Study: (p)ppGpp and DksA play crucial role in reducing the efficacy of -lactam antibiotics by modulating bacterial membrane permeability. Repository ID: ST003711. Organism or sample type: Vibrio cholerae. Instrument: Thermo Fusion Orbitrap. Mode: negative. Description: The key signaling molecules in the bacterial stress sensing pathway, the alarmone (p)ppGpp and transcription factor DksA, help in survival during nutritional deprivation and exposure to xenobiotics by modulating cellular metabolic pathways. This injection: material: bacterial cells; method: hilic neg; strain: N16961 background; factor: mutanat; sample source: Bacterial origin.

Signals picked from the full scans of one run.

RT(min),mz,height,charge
6.19,363.0337,4.9e4,-
6.19,442.0526,3.9e4,-
6.19,553.0481,3.8e4,-
6.19,201.0881,3.4e4,-
6.19,482.1021,3.0e4,-
6.19,603.6610,2.7e4,-
6.19,313.0445,2.5e4,-
6.19,244.9391,2.3e4,-
6.19,576.0754,2.3e4,-
6.19,438.9815,2.1e4,-
6.19,588.0752,1.8e4,-
6.19,360.9846,1.7e4,-
6.19,380.9761,1.7e4,-
6.19,253.0096,1.6e4,-
6.19,304.1152,1.5e4,-
6.19,338.0666,1.4e4,-
6.19,287.0175,1.4e4,-
6.19,171.0773,1.2e4,-
6.19,506.5739,1.0e4,-
6.19,496.9873,9.8e3,-
6.19,419.9886,7.5e3,-
6.22,164.0386,5.1e4,-
6.22,472.0628,3.5e4,-
6.22,261.0019,2.9e4,-
6.22,543.6044,2.7e4,-
6.22,530.0685,2.4e4,-
6.22,334.1257,1.9e4,-
6.22,330.6047,1.8e4,-
6.22,638.0312,1.4e4,-
6.22,311.0152,1.2e4,-
6.22,306.0497,1.2e4,-
6.22,283.1049,9.6e3,-
6.22,470.0470,9.3e3,-
6.22,312.9734,7.3e3,-
6.25,111.0086,5.8e4,-
6.25,384.9947,5.5e4,-
6.25,310.9940,5.5e4,-
6.25,358.0547,4.1e4,-
6.25,364.9448,4.1e4,-
6.25,291.0836,3.9e4,-
6.25,444.0328,3.9e4,-
6.25,426.0224,3.8e4,-
6.25,368.9996,3.5e4,-
6.25,308.9784,2.8e4,-
6.25,306.9394,2.6e4,-
6.25,560.0788,1.8e4,-
6.25,328.9374,1.7e4,-
6.25,290.0996,1.6e4,-
6.25,268.9162,1.5e4,-
6.25,227.1038,1.3e4,-
6.25,332.9552,1.2e4,-
6.25,288.9969,1.1e4,-
6.25,169.8769,9.6e3,-
6.25,583.0588,8.9e3,-
6.28,429.0206,5.2e4,-
6.28,324.9733,4.6e4,-
6.28,402.9951,4.1e4,-
6.28,88.9879,3.5e4,-
6.28,127.0512,3.1e4,-
6.28,445.0165,3.0e4,-
6.28,243.0389,2.6e4,-
6.28,462.9216,2.0e4,-
6.28,320.1102,1.9e4,-
6.28,354.9840,1.8e4,-
6.28,213.0041,1.6e4,-
6.28,294.9627,1.6e4,-
6.28,136.9644,1.5e4,-
6.28,358.9479,1.5e4,-
6.28,404.9162,1.5e4,-
6.28,560.8987,1.4e4,-
6.28,396.9944,1.4e4,-
6.28,310.9576,1.4e4,-
6.28,582.0746,1.4e4,-
6.28,393.0442,1.3e4,-
6.28,254.9005,1.2e4,-
6.28,238.9056,1.0e4,-
6.28,457.9774,9.6e3,-
6.28,340.9682,7.6e3,-
6.28,274.0336,5.9e3,-
6.31,236.9572,5.9e4,-
6.31,252.9522,5.5e4,-
6.31,415.0051,4.7e4,-
6.31,96.9599,4.6e4,-
6.31,366.9603,3.8e4,-
6.31,460.0277,3.6e4,-
6.31,113.0355,3.3e4,-
6.31,424.9659,3.1e4,-
6.31,161.0455,2.4e4,-
6.31,296.9785,2.0e4,-
6.31,114.0195,1.8e4,-
6.31,549.0630,1.3e4,-
6.31,242.9912,1.2e4,-
6.31,400.0067,1.2e4,-
6.31,264.9522,1.1e4,-
6.31,202.0123,1.1e4,-
6.31,402.0111,9.4e3,-
6.31,502.8931,8.8e3,-
6.31,116.9828,8.1e3,-
6.31,246.9502,7.9e3,-
6.31,95.0249,7.0e3,-
